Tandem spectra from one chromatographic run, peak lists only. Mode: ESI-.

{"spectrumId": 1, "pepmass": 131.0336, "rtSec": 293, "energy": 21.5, "m_z": [87.0436, 99.9242, 113.9247, 121.9698, 131.0337], "intensity": [21, 47, 100, 6, 17]}

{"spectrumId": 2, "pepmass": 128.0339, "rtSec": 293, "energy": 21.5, "m_z": [63.0357, 71.0779, 71.0791, 71.0833, 128.0338], "intensity": [14, 13, 23, 74, 100]}

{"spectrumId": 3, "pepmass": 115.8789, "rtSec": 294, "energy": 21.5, "m_z": [99.9242, 115.8787], "intensity": [100, 6]}

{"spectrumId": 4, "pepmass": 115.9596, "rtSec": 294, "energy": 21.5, "m_z": [70.2069, 99.9242, 115.9594], "intensity": [21, 100, 6]}

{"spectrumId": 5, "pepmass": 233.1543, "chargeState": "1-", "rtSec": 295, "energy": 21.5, "m_z": [70.0030, 83.0487, 233.1542], "intensity": [20, 2, 100]}

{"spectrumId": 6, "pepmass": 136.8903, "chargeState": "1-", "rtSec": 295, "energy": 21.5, "m_z": [66.9381, 71.0824, 71.0858, 73.0164, 93.0331, 93.0442, 136.8904], "intensity": [1, 8, 2, 1, 4, 3, 100]}

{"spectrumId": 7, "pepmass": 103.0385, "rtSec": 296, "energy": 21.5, "m_z": [57.0331, 99.9242, 100.9245, 103.0382], "intensity": [100, 45, 96, 61]}

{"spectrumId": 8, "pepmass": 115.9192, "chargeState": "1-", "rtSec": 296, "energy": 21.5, "m_z": [99.9242, 115.9192], "intensity": [9, 100]}

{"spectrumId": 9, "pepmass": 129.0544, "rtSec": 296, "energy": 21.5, "m_z": [70.5652, 85.0280, 99.9240, 118.5757, 119.4838, 120.4745, 123.7294], "intensity": [100, 15, 21, 15, 13, 13, 12]}

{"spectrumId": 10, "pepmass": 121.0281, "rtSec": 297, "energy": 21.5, "m_z": [62.5983, 70.4314, 96.0643, 121.0281], "intensity": [3, 20, 3, 100]}

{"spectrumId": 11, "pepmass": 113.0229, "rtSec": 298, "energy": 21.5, "m_z": [68.9942], "intensity": [100]}

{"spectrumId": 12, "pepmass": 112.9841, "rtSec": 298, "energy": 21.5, "m_z": [68.9942, 112.9841], "intensity": [100, 10]}

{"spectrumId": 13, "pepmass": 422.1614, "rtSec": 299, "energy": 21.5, "m_z": [83.8900, 97.9298, 98.9371, 113.9248, 129.1531, 132.9820, 142.9274, 158.9017, 252.1978, 310.2446, 377.1650], "intensity": [13, 62, 15, 47, 14, 15, 48, 17, 18, 17, 100]}

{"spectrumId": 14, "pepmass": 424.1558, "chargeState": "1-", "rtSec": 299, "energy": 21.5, "m_z": [99.9242, 100.9320, 115.9192, 144.9222, 379.1580], "intensity": [70, 20, 41, 45, 100]}

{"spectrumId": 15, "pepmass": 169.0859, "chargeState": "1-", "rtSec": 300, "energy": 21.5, "m_z": [51.4927, 62.7240, 69.6188, 70.9175, 93.4270, 110.1737, 125.0958, 169.0855], "intensity": [5, 6, 6, 35, 7, 6, 100, 29]}

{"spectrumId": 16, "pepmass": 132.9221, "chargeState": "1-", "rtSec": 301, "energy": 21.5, "m_z": [100.9321, 115.9193, 132.9220], "intensity": [6, 100, 20]}

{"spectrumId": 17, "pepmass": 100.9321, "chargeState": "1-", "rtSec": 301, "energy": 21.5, "m_z": [53.9061, 100.9321], "intensity": [1, 100]}

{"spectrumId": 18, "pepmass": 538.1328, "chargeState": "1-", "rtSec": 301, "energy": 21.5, "m_z": [67.0309, 70.0508, 86.9749, 99.9243, 156.9587, 168.1859, 199.1931, 199.8499, 200.8580, 272.8841, 379.1573, 495.8760], "intensity": [9, 100, 8, 96, 9, 9, 9, 76, 92, 10, 47, 10]}

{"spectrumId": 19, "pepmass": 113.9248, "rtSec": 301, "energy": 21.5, "m_z": [68.9942, 69.9975, 70.9408, 70.9450, 77.0580, 97.9299, 107.8984, 113.9248], "intensity": [25, 25, 3, 5, 1, 10, 1, 100]}

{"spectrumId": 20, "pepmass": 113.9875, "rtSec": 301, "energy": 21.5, "m_z": [59.0487, 68.9941, 69.9975, 70.9615, 70.9657, 97.9297, 113.9874], "intensity": [5, 100, 86, 18, 10, 29, 19]}

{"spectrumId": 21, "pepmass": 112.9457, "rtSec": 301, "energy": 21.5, "m_z": [68.9942], "intensity": [100]}

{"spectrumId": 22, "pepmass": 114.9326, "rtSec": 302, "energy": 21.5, "m_z": [68.9942, 97.9297, 99.9242, 114.9326], "intensity": [13, 9, 78, 100]}

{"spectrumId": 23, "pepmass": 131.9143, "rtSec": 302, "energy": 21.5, "m_z": [71.0503, 99.9244, 115.9192], "intensity": [7, 14, 100]}

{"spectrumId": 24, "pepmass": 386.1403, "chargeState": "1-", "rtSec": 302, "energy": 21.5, "m_z": [54.0603, 99.9243, 115.9192, 144.9227, 165.0993, 199.8497, 341.1410, 381.9664], "intensity": [17, 66, 31, 28, 15, 23, 100, 19]}

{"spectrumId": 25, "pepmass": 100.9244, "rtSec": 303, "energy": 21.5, "m_z": [99.9243, 100.9000, 100.9245, 100.9321, 100.9669], "intensity": [40, 1, 44, 100, 1]}

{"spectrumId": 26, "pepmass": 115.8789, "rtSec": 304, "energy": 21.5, "m_z": [99.9242, 115.8782], "intensity": [100, 7]}

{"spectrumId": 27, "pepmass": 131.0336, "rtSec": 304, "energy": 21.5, "m_z": [85.0642, 87.0436, 99.9243, 113.9249, 131.0336], "intensity": [12, 23, 43, 100, 12]}

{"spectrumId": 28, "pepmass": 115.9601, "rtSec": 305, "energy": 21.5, "m_z": [99.9242], "intensity": [100]}

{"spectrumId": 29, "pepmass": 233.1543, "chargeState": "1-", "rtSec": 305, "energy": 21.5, "m_z": [67.9225, 83.0487, 233.1542], "intensity": [2, 2, 100]}

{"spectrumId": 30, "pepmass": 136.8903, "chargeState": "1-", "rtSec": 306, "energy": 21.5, "m_z": [58.9475, 93.0330, 93.0442, 136.8904], "intensity": [2, 5, 4, 100]}

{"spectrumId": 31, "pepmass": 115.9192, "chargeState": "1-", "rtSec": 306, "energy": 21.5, "m_z": [99.9242, 115.9192], "intensity": [10, 100]}

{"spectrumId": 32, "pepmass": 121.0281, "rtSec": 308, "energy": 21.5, "m_z": [94.0287, 121.0281], "intensity": [3, 100]}

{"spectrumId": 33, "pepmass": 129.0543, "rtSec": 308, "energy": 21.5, "m_z": [74.8987, 85.0281, 99.9240], "intensity": [55, 100, 93]}

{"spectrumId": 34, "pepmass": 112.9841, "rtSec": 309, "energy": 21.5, "m_z": [68.9942, 112.9841], "intensity": [100, 9]}

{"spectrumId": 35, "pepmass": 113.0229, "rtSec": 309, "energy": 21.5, "m_z": [68.9942], "intensity": [100]}

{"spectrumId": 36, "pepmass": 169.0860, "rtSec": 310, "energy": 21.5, "m_z": [50.0536, 88.0405, 125.0957, 169.0858], "intensity": [6, 7, 100, 31]}

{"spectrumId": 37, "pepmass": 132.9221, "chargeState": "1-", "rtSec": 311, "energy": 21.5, "m_z": [100.9321, 115.9193, 132.9220], "intensity": [8, 100, 22]}

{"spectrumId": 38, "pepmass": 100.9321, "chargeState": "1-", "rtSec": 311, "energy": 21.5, "m_z": [70.0427, 83.9294, 100.9321], "intensity": [5, 1, 100]}

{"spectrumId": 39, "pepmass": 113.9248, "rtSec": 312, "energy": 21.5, "m_z": [68.9942, 69.9976, 70.9432, 72.1029, 97.9298, 113.9248], "intensity": [22, 24, 7, 1, 12, 100]}

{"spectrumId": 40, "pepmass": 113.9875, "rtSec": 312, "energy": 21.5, "m_z": [61.9978, 68.9942, 69.9976, 97.9298, 113.9875], "intensity": [5, 100, 84, 44, 18]}

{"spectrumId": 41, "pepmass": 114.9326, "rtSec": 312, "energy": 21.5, "m_z": [68.9941, 97.9297, 99.9243, 114.9326], "intensity": [9, 9, 80, 100]}

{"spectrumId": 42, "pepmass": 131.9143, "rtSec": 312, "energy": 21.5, "m_z": [71.0516, 99.9241, 100.9319, 115.9193], "intensity": [6, 13, 5, 100]}

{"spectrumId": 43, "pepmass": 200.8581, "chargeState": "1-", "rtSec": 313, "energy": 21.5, "m_z": [99.9241, 200.8584], "intensity": [7, 100]}

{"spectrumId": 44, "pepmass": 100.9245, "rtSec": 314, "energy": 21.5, "m_z": [99.9242, 100.8982, 100.9245, 100.9321, 100.9626], "intensity": [37, 1, 43, 100, 1]}

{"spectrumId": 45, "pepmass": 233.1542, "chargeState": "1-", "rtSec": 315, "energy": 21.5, "m_z": [57.3773, 58.5635, 70.7700, 83.0487, 97.2676, 100.6281, 102.7828, 233.1542], "intensity": [2, 1, 10, 3, 2, 1, 1, 100]}

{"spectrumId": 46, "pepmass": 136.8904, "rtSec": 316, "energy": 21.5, "m_z": [56.9736, 80.0594, 92.9811, 93.0330, 93.0441, 115.0078, 136.8904], "intensity": [2, 2, 3, 5, 4, 3, 100]}

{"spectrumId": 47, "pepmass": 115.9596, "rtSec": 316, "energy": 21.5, "m_z": [70.4205, 99.9242], "intensity": [16, 100]}

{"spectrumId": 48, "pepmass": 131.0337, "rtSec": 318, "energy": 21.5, "m_z": [53.0162, 60.0436, 76.9992, 87.0435, 99.9241, 105.8832, 113.9248, 131.0338], "intensity": [9, 10, 10, 36, 81, 9, 100, 18]}

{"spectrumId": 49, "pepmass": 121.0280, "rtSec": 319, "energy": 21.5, "m_z": [70.4325, 71.2389, 121.0281], "intensity": [28, 3, 100]}

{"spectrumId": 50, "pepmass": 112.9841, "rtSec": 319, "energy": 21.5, "m_z": [68.9942, 112.9841], "intensity": [100, 10]}

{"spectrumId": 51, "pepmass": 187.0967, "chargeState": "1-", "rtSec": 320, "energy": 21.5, "m_z": [66.0318, 70.0745, 97.9299, 98.9372, 99.9246, 99.9870, 107.9240, 113.9245, 125.0957, 142.9279, 143.8974, 159.8927, 187.0965], "intensity": [4, 4, 7, 9, 7, 4, 4, 21, 46, 7, 9, 7, 100]}

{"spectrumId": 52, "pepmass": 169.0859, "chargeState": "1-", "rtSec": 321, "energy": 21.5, "m_z": [57.5249, 71.2247, 71.2272, 71.2310, 101.2777, 111.7834, 125.0956, 134.8924, 155.6150, 169.0858], "intensity": [7, 12, 12, 26, 9, 8, 100, 10, 8, 37]}

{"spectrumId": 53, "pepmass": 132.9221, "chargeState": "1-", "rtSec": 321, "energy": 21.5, "m_z": [100.9321, 115.9192, 132.9221], "intensity": [6, 100, 21]}

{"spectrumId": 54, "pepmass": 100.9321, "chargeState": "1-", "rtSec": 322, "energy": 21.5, "m_z": [70.0413, 70.0457, 83.9294, 94.8721, 100.9321], "intensity": [3, 3, 1, 1, 100]}

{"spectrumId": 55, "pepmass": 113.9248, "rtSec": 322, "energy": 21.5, "m_z": [68.9942, 69.9976, 70.9241, 94.1213, 97.9299, 113.9248], "intensity": [21, 18, 10, 1, 10, 100]}

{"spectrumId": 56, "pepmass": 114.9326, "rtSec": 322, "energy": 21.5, "m_z": [68.9941, 70.9398, 70.9439, 97.9297, 99.9243, 114.9326], "intensity": [7, 5, 4, 8, 67, 100]}

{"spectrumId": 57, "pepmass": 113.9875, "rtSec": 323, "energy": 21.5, "m_z": [68.9942, 69.9975, 97.9297, 113.9875], "intensity": [100, 83, 62, 25]}

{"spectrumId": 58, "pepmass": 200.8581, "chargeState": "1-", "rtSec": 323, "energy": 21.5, "m_z": [99.9242, 156.8949, 200.8585], "intensity": [9, 1, 100]}

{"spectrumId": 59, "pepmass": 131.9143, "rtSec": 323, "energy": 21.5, "m_z": [99.9243, 100.9323, 115.9192], "intensity": [13, 6, 100]}

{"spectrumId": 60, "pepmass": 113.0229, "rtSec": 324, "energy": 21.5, "m_z": [68.9942], "intensity": [100]}

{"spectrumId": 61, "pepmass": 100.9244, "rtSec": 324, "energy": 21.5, "m_z": [83.9291, 100.9244], "intensity": [2, 100]}

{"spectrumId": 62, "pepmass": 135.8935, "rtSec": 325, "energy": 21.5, "m_z": [51.5502, 59.4779, 60.2173, 70.8534, 78.6831, 83.5629, 99.9243, 102.9183, 123.6122, 135.8934], "intensity": [8, 8, 8, 42, 8, 7, 8, 6, 6, 100]}

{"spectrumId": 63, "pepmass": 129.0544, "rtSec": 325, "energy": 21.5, "m_z": [53.7899, 71.2277, 71.2319, 85.0282, 99.9239, 119.9845], "intensity": [31, 100, 90, 34, 68, 33]}

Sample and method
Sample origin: Solanum lycopersicum
Acquired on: Thermo Q Exactive Plus Orbitrap
Method: C30 reversed phase, negative mode
Material: roots
Extract: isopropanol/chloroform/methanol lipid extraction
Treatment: hypoxia (48 h waterlogging)
Strain: Moneymaker
Sample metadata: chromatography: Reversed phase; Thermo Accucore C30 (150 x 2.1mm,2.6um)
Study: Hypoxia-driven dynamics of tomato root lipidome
